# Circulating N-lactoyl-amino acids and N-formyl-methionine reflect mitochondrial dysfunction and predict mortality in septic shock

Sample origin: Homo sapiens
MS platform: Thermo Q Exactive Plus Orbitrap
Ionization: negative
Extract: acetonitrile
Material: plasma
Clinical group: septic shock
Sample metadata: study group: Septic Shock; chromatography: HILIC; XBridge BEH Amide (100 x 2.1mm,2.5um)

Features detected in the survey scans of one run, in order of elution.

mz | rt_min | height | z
353.190 | 2.10 | 4.7e5 | -
108.027 | 2.10 | 4.3e5 | -
433.118 | 2.10 | 3.2e5 | -
137.061 | 2.10 | 2.6e5 | -
457.067 | 2.10 | 2.0e5 | -
378.001 | 2.10 | 1.9e5 | -
391.286 | 2.10 | 1.4e5 | -
127.040 | 2.12 | 1.7e6 | 1
123.049 | 2.12 | 1.3e6 | 1
290.988 | 2.12 | 1.1e6 | 1
108.025 | 2.12 | 1.0e6 | -
180.842 | 2.12 | 1.0e6 | -
115.004 | 2.12 | 8.8e5 | -
425.976 | 2.12 | 8.6e5 | 1
423.979 | 2.12 | 8.5e5 | -
108.026 | 2.12 | 8.3e5 | -
178.844 | 2.12 | 8.1e5 | -
211.078 | 2.12 | 6.5e5 | 1
189.004 | 2.12 | 4.7e5 | -
248.971 | 2.12 | 3.3e5 | -
352.937 | 2.12 | 2.8e5 | -
209.400 | 2.12 | 2.6e5 | -
75.009 | 2.12 | 2.4e5 | -
123.052 | 2.12 | 2.1e5 | -
189.981 | 2.12 | 1.9e5 | -
346.057 | 2.12 | 1.7e5 | -
730.393 | 2.12 | 1.3e5 | -
197.155 | 2.12 | 1.2e5 | -
72.993 | 2.13 | 1.6e6 | -
210.959 | 2.13 | 9.1e5 | -
122.999 | 2.13 | 3.7e5 | -
216.034 | 2.13 | 3.5e5 | -
107.984 | 2.13 | 3.3e5 | -
222.765 | 2.13 | 1.8e5 | -
171.030 | 2.13 | 1.6e5 | -
161.009 | 2.13 | 1.5e5 | -
74.025 | 2.13 | 9.8e4 | -
87.009 | 2.15 | 5.8e5 | -
706.394 | 2.15 | 3.8e5 | -
484.065 | 2.15 | 2.7e5 | -
